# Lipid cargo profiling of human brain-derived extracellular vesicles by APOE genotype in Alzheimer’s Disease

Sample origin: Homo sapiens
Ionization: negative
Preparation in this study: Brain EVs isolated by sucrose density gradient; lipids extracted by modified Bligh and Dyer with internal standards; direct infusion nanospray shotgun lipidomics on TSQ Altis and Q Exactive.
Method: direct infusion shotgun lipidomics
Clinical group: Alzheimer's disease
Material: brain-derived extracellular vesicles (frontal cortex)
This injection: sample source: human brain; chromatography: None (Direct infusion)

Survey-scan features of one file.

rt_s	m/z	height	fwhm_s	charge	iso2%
7	592.950	6.1e5	24	-	-
7	926.430	1.6e5	13	-	-
8	776.438	2.0e5	21	-	-
8	795.598	1.6e5	12	-	-
8	752.560	1.6e5	9	-	-
8	891.927	1.3e5	12	-	-
8	700.941	1.2e5	4	-	-
8	760.552	1.2e5	8	-	-
8	589.498	9.0e4	38	-	-
8	804.519	3.7e5	51	-	-
8	672.272	3.2e5	47	-	-
8	958.923	2.9e5	19	-	-
8	991.919	1.7e5	15	-	-
8	792.555	1.6e5	6	-	-
8	782.535	1.5e5	37	-	-
8	817.937	1.3e5	14	-	-
8	784.510	1.3e5	35	-	-
8	735.480	1.2e5	5	-	-
8	651.477	1.1e5	32	-	-
8	659.539	1.1e5	9	-	-
8	833.932	9.9e4	7	-	-
8	914.642	9.8e4	11	-	-
8	742.498	9.2e4	9	-	-
8	594.964	9.1e4	7	-	-
9	848.546	2.1e6	109	1	14
9	857.520	1.2e6	47	1	15
9	682.592	1.0e6	37	-	-
9	747.519	7.6e5	49	-	-
9	884.540	5.2e5	49	-	-
9	918.636	3.4e5	13	1	-
9	780.518	2.9e5	37	-	-
9	810.566	2.4e5	42	-	-
9	763.512	2.0e5	27	-	-
9	866.594	1.7e5	51	-	-
9	908.644	1.6e5	11	-	-
9	717.528	1.6e5	27	-	-
9	917.542	1.5e5	17	-	-
9	805.504	1.2e5	20	-	-
9	772.552	1.2e5	46	-	-
9	721.504	9.7e4	7	-	-
9	600.514	9.1e6	37	-	-
9	795.552	3.5e6	37	-	-
9	602.510	2.6e6	37	1	-
9	628.545	2.2e6	37	-	-
9	769.536	1.5e6	32	-	-
9	770.530	1.1e6	13	1	-
9	797.549	1.1e6	36	1	-
9	892.536	7.0e5	47	-	-
9	816.533	6.3e5	37	-	-
9	630.541	5.9e5	37	-	-
9	863.567	5.8e5	23	-	-
9	852.577	5.8e5	109	-	-
9	844.564	5.5e5	27	-	-
9	892.621	5.2e5	13	-	-
9	844.645	4.5e5	13	1	23
9	768.569	4.1e5	11	-	-
9	822.531	3.9e5	59	-	-
9	818.534	3.9e5	51	1	-
9	602.520	3.8e5	35	-	-
9	837.585	3.6e5	66	-	-
9	767.521	3.6e5	21	-	-
9	797.567	2.9e5	5	-	-
9	738.541	2.8e5	23	-	-
9	931.521	2.5e5	42	-	-
9	749.534	2.4e5	27	-	-
9	801.550	2.3e5	42	-	-
9	584.953	2.1e5	14	-	-
9	891.646	2.0e5	32	-	-
9	809.519	1.9e5	23	-	-
9	864.651	1.7e5	11	-	-
9	834.623	1.6e5	22	-	-
9	764.558	1.6e5	13	-	-
9	876.672	1.1e5	6	-	-
9	875.660	1.1e5	5	-	-
9	670.592	1.1e5	23	-	-
9	584.519	1.0e5	44	-	-
9	668.577	1.0e5	9	-	-
9	828.515	9.9e4	7	-	-
9	699.480	8.8e4	8	-	-
10	744.557	2.9e5	47	-	-
10	914.586	1.8e5	29	-	-
10	787.570	1.1e5	30	-	-
10	608.954	1.1e5	7	-	-
10	694.476	1.1e5	49	-	-
10	867.934	1.0e5	5	-	-
10	806.572	1.0e5	14	-	-
10	825.550	7.9e5	109	-	-
10	802.562	4.4e5	49	-	-
10	726.546	4.1e5	31	-	-
10	846.552	3.4e5	36	-	-
10	908.926	2.9e5	18	-	-
10	796.517	2.3e5	81	-	-
10	778.540	2.0e5	17	-	-
10	842.549	1.4e5	47	-	-
10	900.928	1.3e5	10	-	-
10	762.524	1.1e5	31	-	-
10	894.545	1.1e5	32	-	-
10	631.509	1.0e5	3	-	-
10	814.525	1.0e5	4	-	-
10	691.947	9.5e4	9	-	-
11	942.811	1.6e5	34	-	-
11	556.305	1.4e5	43	-	-
11	630.208	1.2e5	30	-	-
11	807.504	1.1e5	30	-	-
11	752.560	1.1e5	4	-	-
11	751.509	1.1e5	7	-	-
11	798.486	1.0e5	7	-	-
12	901.547	2.3e5	34	-	-
12	847.555	2.0e5	38	-	-
12	876.626	1.1e5	24	-	-
12	817.506	1.0e5	13	-	-
12	976.931	9.6e4	6	-	-
12	614.529	9.3e4	43	-	-
13	787.534	9.0e5	109	-	-
13	865.504	1.7e5	51	-	-
13	842.594	1.6e5	49	-	-
13	714.303	9.4e4	21	-	-
13	856.932	8.9e4	10	-	-
13	839.565	1.0e6	109	1	-
13	552.274	1.1e5	41	-	-
14	847.534	1.2e5	38	-	-
14	674.268	1.2e5	31	-	-
15	840.575	2.5e5	4	-	-
15	768.516	1.8e5	21	-	-
15	866.522	1.2e5	24	-	-
15	821.519	2.6e5	109	-	-
15	832.516	1.9e5	47	-	-
15	898.510	1.6e5	47	-	-
15	751.530	1.2e5	29	-	-
15	619.290	9.5e4	29	-	-
15	943.806	8.7e4	4	-	-
16	796.563	3.7e5	4	-	-
16	792.554	1.5e5	8	-	-
16	759.520	1.4e5	21	-	-
16	868.609	1.2e5	49	-	-
16	909.428	1.1e5	3	-	-
16	814.526	9.9e4	10	-	-
16	836.581	6.2e5	109	-	-
16	865.580	1.4e5	49	-	-
16	797.518	1.1e5	31	-	-
16	643.556	1.1e5	20	-	-
16	830.537	1.1e5	15	-	-
16	821.859	8.7e4	16	-	-
17	837.549	7.0e5	108	-	-
17	773.535	3.6e5	92	-	-
17	934.540	1.2e5	27	-	-
17	814.563	4.7e5	81	-	-
17	800.546	4.4e5	51	-	-
17	853.581	3.2e5	49	-	-
17	785.555	2.7e5	47	-	-
17	735.982	9.8e4	24	-	-
17	697.611	8.8e4	17	-	-
17	891.928	8.6e4	9	-	-
18	556.318	9.3e4	7	-	-
18	742.498	9.1e4	4	-	-
18	671.269	8.6e5	47	-	-
18	941.807	2.3e5	45	-	-
18	844.535	1.4e5	34	-	-
18	882.514	1.4e5	20	-	-
18	592.363	9.2e4	9	-	-
19	835.534	6.3e6	109	-	-
19	833.555	5.6e5	109	-	-
19	587.319	1.1e5	48	-	-
19	867.523	1.0e5	43	-	-
19	840.574	3.0e5	32	-	-
19	838.596	1.4e5	37	-	-
19	821.536	1.2e5	27	-	-
19	851.529	1.2e5	34	-	-
19	844.609	1.2e5	31	-	-
19	870.553	9.1e4	12	-	-
20	747.499	5.1e5	109	-	-
20	775.534	1.9e5	31	-	-
20	824.547	1.6e6	109	-	-
20	820.515	4.7e5	51	-	-
20	813.550	3.9e5	37	-	-
20	761.518	3.4e5	49	-	-
20	840.533	2.5e5	32	-	-
20	796.563	2.4e5	6	-	-
20	805.523	1.9e5	48	-	-
20	798.563	1.5e5	10	-	-
20	859.532	1.5e5	32	-	-
20	793.560	9.9e4	16	-	-
20	817.506	9.1e4	30	-	-
20	736.507	9.0e4	9	-	-
20	876.672	8.8e4	6	-	-
21	808.551	1.3e6	109	1	-
21	701.514	3.9e5	51	-	-
21	833.520	2.5e5	47	-	-
21	779.544	1.2e5	48	-	-
21	820.547	9.3e4	23	-	-
21	839.601	9.1e4	28	-	-
21	818.550	9.2e4	16	-	-
21	841.505	8.8e4	15	-	-
22	619.417	1.6e5	20	-	-
22	792.556	1.4e5	9	-	-
24	594.380	1.1e5	9	-	-
24	876.432	9.0e4	4	-	-
26	832.552	1.1e6	109	-	-
26	760.552	1.1e5	33	-	-
26	641.351	1.0e5	38	-	-
26	838.562	2.0e6	109	-	-
26	815.566	2.6e5	49	-	-
26	792.554	1.7e5	7	-	-
27	811.570	1.3e5	44	-	-
27	879.609	1.2e5	21	-	-
27	762.567	8.6e4	15	-	-
27	567.951	9.2e4	22	-	-
28	714.500	1.2e5	23	-	-
29	776.561	2.1e5	9	-	-
29	748.989	1.2e5	13	-	-
29	864.651	1.2e5	48	-	-
29	752.559	1.1e5	8	-	-
29	810.530	1.3e6	109	-	-
29	681.505	8.9e4	13	-	-
30	634.949	9.2e4	10	-	-
31	684.946	9.2e4	9	-	-
32	792.553	1.2e5	14	-	-
32	593.452	9.4e4	5	-	-
32	803.544	8.8e4	5	-	-
32	726.442	8.7e4	4	-	-
35	606.379	1.0e5	36	-	-
36	693.446	9.8e4	6	-	-
37	796.562	2.6e5	9	-	-
38	643.449	9.4e4	9	-	-
39	792.555	1.5e5	15	-	-
39	619.919	1.2e5	27	-	-
40	592.364	9.1e4	19	-	-
40	870.515	8.8e4	14	-	-
41	834.531	1.1e7	109	-	-
41	808.514	2.2e5	47	-	-
41	846.530	1.7e5	24	-	-
41	752.561	1.1e5	22	-	-
41	809.939	1.0e5	9	-	-
41	559.288	9.6e4	42	-	-
43	887.612	8.6e4	38	-	-
44	810.565	1.9e5	12	-	-
45	758.936	9.5e4	5	-	-
46	796.563	3.3e5	9	-	-
46	817.581	1.9e5	87	-	-
46	812.547	7.1e5	51	-	-
46	806.571	1.2e5	13	-	-
46	818.550	1.1e5	26	-	-
46	862.637	9.8e4	13	-	-
46	806.500	9.2e4	38	-	-
49	811.534	6.2e5	109	-	-
49	776.561	2.0e5	15	-	-
49	880.499	1.4e5	4	-	-
49	674.368	1.1e5	4	-	-
49	868.537	1.2e5	14	-	-
49	973.786	1.0e5	12	-	-
49	828.515	1.0e5	25	-	-
51	715.004	8.9e4	29	-	-
51	570.466	9.4e4	12	-	-
55	796.563	2.7e5	6	-	-
55	723.498	1.2e5	36	-	-
55	735.480	1.2e5	17	-	-
55	714.302	9.0e4	18	-	-
56	826.554	2.2e5	8	-	-
56	792.554	1.7e5	18	-	-
56	820.547	1.0e5	39	-	-
56	670.592	9.7e4	63	-	-
57	795.520	1.0e5	9	-	-
58	776.560	1.6e5	4	-	-
58	859.532	1.1e5	9	-	-
58	696.374	9.5e4	9	-	-
59	762.567	8.7e4	13	-	-
60	798.565	1.2e5	9	-	-
62	792.556	1.4e5	17	-	-
62	826.561	1.3e5	7	-	-
63	803.565	2.4e5	21	-	-
63	854.583	9.1e4	26	-	-
63	668.380	9.5e4	25	-	-
64	840.573	2.6e5	20	-	-
65	796.562	2.8e5	7	-	-
66	790.504	9.2e4	25	-	-
70	973.786	9.1e4	36	1	-
70	752.561	1.1e5	17	-	-
70	772.533	1.0e5	38	-	-
71	806.500	8.8e4	14	-	-
75	776.561	2.5e5	51	-	-
77	798.565	1.3e5	7	-	-
81	721.504	1.0e5	33	-	-
81	846.641	8.6e4	41	-	-
81	810.567	1.7e5	5	-	-
81	792.556	1.3e5	5	-	-
81	875.660	9.0e4	8	-	-
84	859.533	1.3e5	11	-	-
84	876.626	1.0e5	4	-	-
84	742.498	8.8e4	57	-	-
87	748.487	1.3e5	14	-	-
87	761.495	9.8e4	5	-	-
87	798.564	1.3e5	5	-	-
90	810.564	2.0e5	19	-	-
90	904.656	1.2e5	7	-	-
90	659.539	9.9e4	25	-	-
90	714.302	9.9e4	21	-	-
90	848.653	9.8e4	12	-	-
90	818.549	9.8e4	22	-	-
91	788.546	7.1e6	109	-	-
91	806.535	5.4e5	106	1	-
91	758.535	3.8e5	22	-	-
91	850.525	2.0e5	3	-	-
91	841.582	1.6e5	13	-	-
91	932.525	1.5e5	11	-	-
91	745.560	1.4e5	10	-	-
91	771.518	1.2e5	4	-	-
91	828.515	1.2e5	6	-	-
91	619.919	1.2e5	14	-	-
91	769.504	1.1e5	13	-	-
91	736.507	9.4e4	8	-	-
91	850.646	9.2e4	5	-	-
91	762.567	9.1e4	27	-	-
91	958.923	8.9e4	4	-	-
91	865.656	9.1e4	18	-	-
91	699.479	8.7e4	28	-	-
91	681.505	8.7e4	21	-	-
92	760.515	6.9e5	109	-	-
92	792.554	1.6e5	19	-	-
92	752.013	9.2e4	9	-	-
93	592.363	9.5e4	60	-	-
94	658.573	9.0e4	21	-	-
94	802.518	3.2e5	7	-	-
94	752.561	1.1e5	19	-	-
94	844.609	1.1e5	17	-	-
94	630.208	1.0e5	15	-	-
94	798.486	9.4e4	13	-	-
94	795.520	9.1e4	30	-	-
95	786.531	1.9e6	109	-	-
95	784.551	4.8e5	109	-	-
95	850.557	3.3e5	19	1	-
95	602.520	3.1e5	24	-	-
95	840.574	2.9e5	33	-	-
95	798.563	1.7e5	4	-	-
95	594.380	1.2e5	18	1	-
95	802.541	1.1e5	9	1	-
95	668.577	1.1e5	7	-	-
95	814.525	9.0e4	18	-	-
95	660.555	8.9e4	9	-	-
95	938.835	3.3e5	43	-	-
95	749.494	2.0e5	7	-	-
95	859.530	1.5e5	12	-	-
95	778.518	9.5e4	7	-	-
95	759.942	8.9e4	9	-	-
96	810.566	2.4e5	15	-	-
96	830.535	1.2e5	13	-	-
96	710.472	8.6e4	12	-	-
96	784.509	1.4e5	18	-	-
96	751.510	1.2e5	26	-	-
96	697.611	8.8e4	67	-	-
98	796.562	3.2e5	6	-	-
98	792.555	1.8e5	5	-	-
99	772.533	1.1e5	23	-	-
99	783.538	9.6e4	25	-	-
99	887.612	8.6e4	45	-	-
99	867.597	9.7e4	18	-	-
100	859.532	1.5e5	5	-	-
101	793.560	9.7e4	12	-	-
101	709.945	9.7e4	6	-	-
102	751.530	1.1e5	17	-	-
103	840.574	2.6e5	12	-	-
103	798.554	1.7e5	39	-	-
104	973.786	1.1e5	14	-	-
105	859.532	1.3e5	5	-	-
106	792.554	1.2e5	6	-	-
109	890.639	2.0e5	2	-	-
109	859.531	1.3e5	5	-	-
113	788.527	1.6e5	3	-	-
114	723.480	2.0e5	3	-	-
114	848.640	1.5e5	3	-	-
114	832.517	1.5e5	12	-	-
114	599.321	1.2e5	13	-	-
114	819.520	1.1e5	3	-	-
114	674.486	9.8e4	3	-	-
114	904.657	1.0e5	3	-	-
117	592.950	1.5e5	3	-	-
118	885.551	1.1e7	9	-	-
118	808.551	1.3e6	9	1	-
118	832.551	1.2e6	9	-	-
118	857.520	1.1e6	12	-	-
118	883.536	1.0e6	9	1	-
118	904.620	7.8e5	8	1	-
118	906.636	7.6e5	8	1	-
118	747.519	7.1e5	9	-	-
118	889.629	6.7e5	9	1	21
118	892.536	6.2e5	9	1	-
118	836.581	6.0e5	8	-	-
118	784.551	4.8e5	9	-	-
118	822.531	4.4e5	8	1	-
118	892.620	4.0e5	9	-	-
118	800.546	4.0e5	9	-	-
118	737.495	3.9e5	8	-	-
118	768.569	3.9e5	3	-	-
118	725.997	3.4e5	9	-	-
118	864.573	3.1e5	8	-	-
118	739.005	3.1e5	8	-	-
118	903.645	2.9e5	8	-	-
118	932.652	2.7e5	8	-	-
118	807.538	2.5e5	8	-	-
118	727.509	2.4e5	8	-	-
118	815.566	2.3e5	9	-	-
